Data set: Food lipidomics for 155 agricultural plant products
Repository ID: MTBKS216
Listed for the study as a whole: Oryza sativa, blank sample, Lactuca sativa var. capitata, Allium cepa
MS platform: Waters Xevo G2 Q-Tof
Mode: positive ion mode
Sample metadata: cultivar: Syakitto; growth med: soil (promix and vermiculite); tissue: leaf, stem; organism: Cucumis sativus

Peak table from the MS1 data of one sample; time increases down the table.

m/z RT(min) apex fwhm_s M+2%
171.152 11.42 5.1e2 2 -
450.359 11.42 4.8e2 4 -
716.524 11.42 4.4e2 1 -
167.035 11.42 3.8e2 4 -
691.516 11.42 3.5e2 2 -
871.573 11.42 9.8e2 5 -
714.504 11.42 5.2e2 2 -
151.120 11.42 5.1e2 3 -
190.962 11.43 9.3e2 4 -
171.137 11.43 4.9e2 5 -
139.124 11.43 6.7e2 6 -
872.590 11.44 5.9e2 2 -
183.153 11.44 5.3e2 5 -
147.925 11.44 4.4e2 2 -
392.284 11.44 4.0e2 3 -
1196.097 11.44 9.9e2 1 -
170.131 11.44 1.2e3 6 -
688.483 11.44 9.8e2 3 -
391.288 11.45 1.6e3 6 -
188.959 11.45 1.0e3 9 -
1195.117 11.45 7.7e2 3 -
690.509 11.46 7.5e2 5 -
689.486 11.46 4.2e2 2 -
188.202 11.46 3.4e2 2 -
149.932 11.47 1.2e3 21 -
1197.124 11.47 5.3e2 3 -
573.485 11.47 5.3e2 2 -
151.121 11.47 7.1e2 2 -
199.169 11.47 4.7e2 2 -
392.298 11.47 5.2e2 3 -
111.095 11.47 5.1e2 2 -
142.125 11.47 4.6e2 9 -
450.364 11.47 4.5e2 1 -
427.386 11.48 5.6e2 7 -
171.152 11.48 6.3e2 2 -
1196.149 11.49 7.7e2 4 -
894.544 11.49 6.5e2 3 -
872.576 11.49 5.7e2 4 -
111.093 11.49 9.2e2 6 -
714.491 11.49 4.4e2 2 -
149.020 11.50 6.9e2 2 -
170.155 11.50 3.6e2 3 -
392.291 11.50 5.8e2 5 -
139.126 11.50 5.2e2 5 -
955.921 11.50 3.6e2 1 -
688.496 11.51 9.5e2 5 -
190.959 11.51 8.7e2 7 -
710.477 11.51 5.9e2 5 -
167.034 11.51 4.1e2 4 -
149.025 11.51 9.1e2 8 -
1196.129 11.51 8.6e2 6 -
427.368 11.51 5.3e2 3 -
893.553 11.51 5.2e2 3 -
714.514 11.51 5.0e2 4 -
450.349 11.51 4.0e2 1 -
756.553 11.51 3.8e2 2 -
169.135 11.51 1.8e3 5 -
156.137 11.51 4.8e2 3 -
114.092 11.52 8.1e2 6 -
536.451 11.52 4.6e2 3 -
690.497 11.52 7.6e2 2 -
190.957 11.52 7.3e2 3 -
713.493 11.52 4.9e2 2 -
151.123 11.53 6.3e2 3 -
710.464 11.53 4.9e2 2 -
129.098 11.54 4.7e2 4 -
153.138 11.54 4.1e2 2 -
1196.108 11.54 7.3e2 2 -
983.946 11.54 5.3e2 2 -
695.466 11.54 3.9e2 1 -
693.437 11.54 3.6e2 3 -
982.930 11.55 6.7e2 3 -
338.345 11.55 4.5e2 2 -
996.957 11.55 4.5e2 2 -
199.169 11.55 4.3e2 6 -
954.918 11.56 1.2e3 6 -
450.350 11.56 3.9e2 4 -
983.930 11.57 6.5e2 2 -
149.021 11.57 6.5e2 4 -
943.909 11.57 4.7e2 2 -
671.456 11.57 3.9e2 2 -
982.944 11.57 5.6e2 4 -
715.428 11.57 3.7e2 3 -
188.960 11.58 1.1e3 6 -
427.378 11.58 7.1e2 4 -
871.561 11.58 6.4e2 2 -
171.148 11.58 5.9e2 3 -
714.523 11.58 5.9e2 1 -
536.434 11.58 5.8e2 2 -
695.463 11.58 4.2e2 3 -
955.957 11.58 5.7e2 1 -
693.452 11.58 5.1e2 3 -
956.934 11.58 4.0e2 2 -
984.930 11.58 3.9e2 4 -
688.486 11.58 1.1e3 2 -
129.104 11.58 5.1e2 5 -
982.915 11.59 8.1e2 1 -
170.129 11.60 1.5e3 9 -
955.910 11.60 6.4e2 2 -
111.092 11.60 1.1e3 11 -
995.953 11.60 5.0e2 3 29
199.173 11.60 4.6e2 2 -
714.499 11.60 4.2e2 2 -
137.108 11.60 4.0e2 4 -
183.149 11.61 9.0e2 11 -
954.946 11.61 4.2e2 2 -
279.164 11.61 3.6e2 2 -
170.155 11.61 3.5e2 3 -
872.567 11.61 8.1e2 1 -
536.440 11.62 7.3e2 2 -
982.967 11.62 3.5e2 2 -
128.108 11.62 1.3e3 5 -
155.121 11.62 4.3e2 3 -
691.513 11.62 3.9e2 3 -
995.937 11.62 3.9e2 3 -
942.903 11.63 7.0e2 4 -
688.496 11.63 1.1e3 3 -
301.216 11.63 5.2e2 7 -
693.447 11.63 3.8e2 8 -
871.576 11.64 9.8e2 4 -
450.354 11.65 8.7e2 2 -
190.959 11.66 1.2e3 11 -
142.123 11.66 5.1e2 2 -
871.560 11.66 6.9e2 3 -
427.375 11.66 6.3e2 3 -
689.496 11.66 4.6e2 2 -
183.148 11.67 9.6e2 3 -
392.291 11.67 4.3e2 1 -
156.141 11.67 4.1e2 6 -
158.154 11.67 4.1e2 4 -
689.508 11.67 3.9e2 3 -
893.552 11.67 5.6e2 2 -
114.095 11.67 5.3e2 2 -
171.150 11.67 4.1e2 3 -
301.212 11.67 3.9e2 2 -
893.535 11.68 5.5e2 8 -
199.167 11.68 4.6e2 2 -
188.956 11.68 1.2e3 4 -
713.494 11.68 3.7e2 4 -
894.544 11.69 4.1e2 4 -
756.553 11.69 6.0e2 3 -
714.500 11.69 5.1e2 2 -
207.160 11.70 4.8e2 3 -
984.939 11.70 6.4e2 2 -
688.494 11.71 1.4e3 6 -
155.122 11.71 4.0e2 2 -
183.152 11.71 8.8e2 3 -
139.122 11.72 6.9e2 8 -
171.152 11.72 4.4e2 5 -
156.137 11.72 4.6e2 3 -
279.163 11.72 4.5e2 9 -
149.938 11.72 4.1e2 2 -
427.380 11.73 7.9e2 3 -
114.091 11.73 6.3e2 7 -
716.518 11.73 4.5e2 1 -
149.026 11.73 8.0e2 2 -
693.430 11.73 3.8e2 3 -
689.487 11.74 5.5e2 3 -
183.148 11.75 8.6e2 6 -
872.581 11.75 7.2e2 6 -
301.211 11.75 3.5e2 2 -
536.435 11.76 6.7e2 4 -
158.156 11.76 4.3e2 3 -
710.477 11.77 5.1e2 4 -
427.365 11.77 3.8e2 2 -
693.457 11.77 3.7e2 3 -
149.023 11.77 9.1e2 8 -
714.507 11.77 5.1e2 3 -
163.129 11.77 5.0e2 3 -
894.543 11.77 4.2e2 4 -
171.139 11.78 5.7e2 3 -
691.524 11.78 4.4e2 2 -
151.121 11.78 6.3e2 2 -
450.352 11.78 5.8e2 2 -
688.487 11.79 8.4e2 2 -
171.146 11.80 6.7e2 3 -
128.106 11.80 1.2e3 13 -
714.519 11.80 4.4e2 2 -
895.554 11.81 4.7e2 1 -
1022.964 11.81 1.1e3 3 -
778.543 11.81 7.9e2 2 -
171.134 11.81 3.7e2 2 -
872.594 11.82 5.4e2 2 -
409.391 11.82 4.3e2 1 -
712.494 11.82 7.4e2 7 -
151.123 11.82 4.8e2 8 -
872.573 11.82 4.6e2 6 -
893.564 11.82 4.3e2 2 -
427.387 11.82 7.6e2 1 -
690.502 11.82 6.3e2 2 -
894.537 11.82 4.8e2 3 -
167.033 11.83 3.7e2 1 -
142.121 11.83 4.7e2 5 -
301.212 11.83 4.6e2 6 -
279.156 11.83 3.7e2 2 -
129.102 11.84 5.5e2 6 -
190.956 11.85 1.2e3 9 -
688.492 11.85 1.1e3 2 -
199.171 11.85 6.7e2 2 -
183.145 11.85 6.2e2 2 -
